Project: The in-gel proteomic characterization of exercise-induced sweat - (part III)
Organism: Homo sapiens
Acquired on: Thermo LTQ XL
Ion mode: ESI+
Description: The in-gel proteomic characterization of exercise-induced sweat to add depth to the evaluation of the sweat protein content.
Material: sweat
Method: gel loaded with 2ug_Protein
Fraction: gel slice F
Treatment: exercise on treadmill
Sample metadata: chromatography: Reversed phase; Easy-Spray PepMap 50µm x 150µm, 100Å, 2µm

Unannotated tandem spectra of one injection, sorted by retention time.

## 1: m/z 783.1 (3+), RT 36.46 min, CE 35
505.4 2
506.4 3
690.7 7
696.6 100
697.4 2
746.5 2
764.5 5
765.5 3
991.9 2
1044.3 38

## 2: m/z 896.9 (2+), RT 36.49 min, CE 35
331.2 39
725.3 36
802.7 29
878.4 49
879.3 73
949.5 27
1050.7 100
1149.7 43
1444.4 36
1462.7 50

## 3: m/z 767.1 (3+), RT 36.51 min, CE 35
653.2 11
745.2 13
749.8 14
755.4 18
756.1 20
977.5 15
1020.7 15
1068.4 24
1069.1 24
1077.3 100

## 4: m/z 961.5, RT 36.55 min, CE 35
572.1 33
589.3 37
617.5 56
667.5 41
684.5 39
685.3 72
702.2 100
798.3 44
846.5 68
944.6 49

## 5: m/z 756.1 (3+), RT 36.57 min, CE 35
630.7 48
639.3 48
741.4 59
743.9 53
744.6 91
947.3 38
961.5 100
1003.9 44
1020.5 40
1060.8 42

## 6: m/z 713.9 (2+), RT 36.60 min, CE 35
458.4 38
621.5 40
682.0 44
690.8 50
691.6 59
696.2 52
821.6 41
922.6 39
1051.7 31
1180.7 100

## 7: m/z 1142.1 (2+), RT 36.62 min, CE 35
846.4 51
909.9 33
947.6 35
969.8 32
1029.3 41
1124.5 31
1437.7 46
1666.7 32
1818.9 100
1820.0 68

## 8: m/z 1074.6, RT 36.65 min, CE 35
587.2 47
685.4 51
797.5 52
798.4 87
815.3 92
846.8 100
911.6 48
1055.7 70
1056.6 81
1057.7 59

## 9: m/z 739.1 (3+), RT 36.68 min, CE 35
479.0 100
806.5 20
807.2 15
944.6 29
945.3 28
956.6 21
994.1 20
994.8 26
1259.7 34
1260.8 19

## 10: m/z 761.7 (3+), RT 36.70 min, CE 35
605.4 27
653.3 35
743.5 25
744.4 26
749.5 27
750.2 100
961.6 51
1060.3 56
1069.0 64
1069.7 35

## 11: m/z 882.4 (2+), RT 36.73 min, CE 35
376.2 48
596.4 87
743.4 78
760.6 30
769.4 61
864.8 31
986.5 49
1101.6 84
1264.6 100
1537.7 48

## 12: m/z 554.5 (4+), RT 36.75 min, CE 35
201.1 7
228.9 4
478.8 17
479.5 8
536.3 5
537.2 7
546.2 5
630.3 21
663.3 100
1031.6 4

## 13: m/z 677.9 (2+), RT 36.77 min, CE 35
465.4 30
466.2 36
563.3 39
598.4 33
659.3 100
660.3 95
663.3 29
668.2 62
947.6 48
1076.6 72

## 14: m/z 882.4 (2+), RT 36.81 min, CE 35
376.2 47
596.4 89
743.5 80
760.6 35
769.4 56
986.5 51
1101.6 87
1264.6 100
1388.5 30
1537.7 48

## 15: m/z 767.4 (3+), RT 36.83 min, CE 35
605.9 18
653.2 14
755.3 20
755.9 24
977.0 12
977.7 26
1068.9 41
1069.8 16
1077.1 19
1077.8 100

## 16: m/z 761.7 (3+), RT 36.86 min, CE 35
597.1 15
605.3 16
743.5 19
744.4 32
750.1 95
961.5 44
1004.3 18
1012.7 26
1060.6 41
1069.3 100

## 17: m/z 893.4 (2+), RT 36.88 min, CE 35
774.6 26
800.4 79
801.6 24
871.2 49
875.7 50
876.6 25
884.2 100
885.0 41
986.5 49
987.6 25

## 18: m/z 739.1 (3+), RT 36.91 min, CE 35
479.0 100
716.5 25
806.5 20
863.2 18
865.7 18
944.7 40
945.5 16
956.5 18
994.4 42
1259.8 39

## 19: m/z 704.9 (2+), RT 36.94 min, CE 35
447.1 21
505.4 24
610.2 27
668.4 84
686.9 31
695.8 22
781.5 100
944.5 99
1045.6 73
1158.7 39

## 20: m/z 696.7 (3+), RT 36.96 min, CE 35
219.0 3
595.3 6
618.3 10
675.7 11
794.1 6
794.7 6
892.4 100
926.9 9
935.9 30
971.4 3

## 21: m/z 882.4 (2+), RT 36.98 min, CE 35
376.2 47
596.4 84
743.5 73
769.4 52
986.5 51
1066.0 100
1066.8 61
1101.6 83
1264.6 97
1537.7 51

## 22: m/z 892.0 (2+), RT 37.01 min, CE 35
773.6 41
774.7 18
869.9 36
870.8 53
874.4 58
877.5 29
883.5 100
1010.6 19
1011.7 27
1082.6 23

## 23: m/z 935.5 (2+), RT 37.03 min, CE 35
773.5 48
904.9 24
911.6 21
912.5 27
913.6 41
917.5 81
918.6 28
921.0 100
926.6 49
1369.8 22

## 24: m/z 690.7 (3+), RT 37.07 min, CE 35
676.1 25
681.2 17
750.9 21
773.5 27
794.3 99
843.9 31
892.0 41
892.8 51
936.0 100
936.8 26

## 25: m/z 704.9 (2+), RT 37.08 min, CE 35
447.1 23
505.4 22
610.3 24
668.4 77
687.0 36
723.3 24
781.5 100
944.6 97
1045.6 56
1158.7 36

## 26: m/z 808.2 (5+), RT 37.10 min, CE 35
774.5 34
884.5 22
918.8 25
925.4 25
935.0 21
939.6 92
947.5 41
948.1 68
967.9 100
980.9 60

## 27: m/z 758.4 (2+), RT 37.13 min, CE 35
510.4 32
657.4 24
736.2 16
739.4 19
740.6 100
843.5 31
944.6 17
1058.8 20
1187.6 29
1316.6 78

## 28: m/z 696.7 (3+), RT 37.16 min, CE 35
595.2 4
618.3 10
675.7 13
678.7 3
687.6 4
794.2 9
892.3 100
926.9 8
935.6 16
936.2 13

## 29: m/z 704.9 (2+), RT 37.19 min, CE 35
447.1 21
505.4 23
610.1 26
668.5 79
687.0 30
723.2 23
781.5 96
944.5 100
1045.6 60
1158.6 35

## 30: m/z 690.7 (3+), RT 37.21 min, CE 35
649.6 20
675.9 32
681.0 21
773.6 35
794.0 81
794.7 58
843.8 47
892.4 100
935.6 90
936.3 78
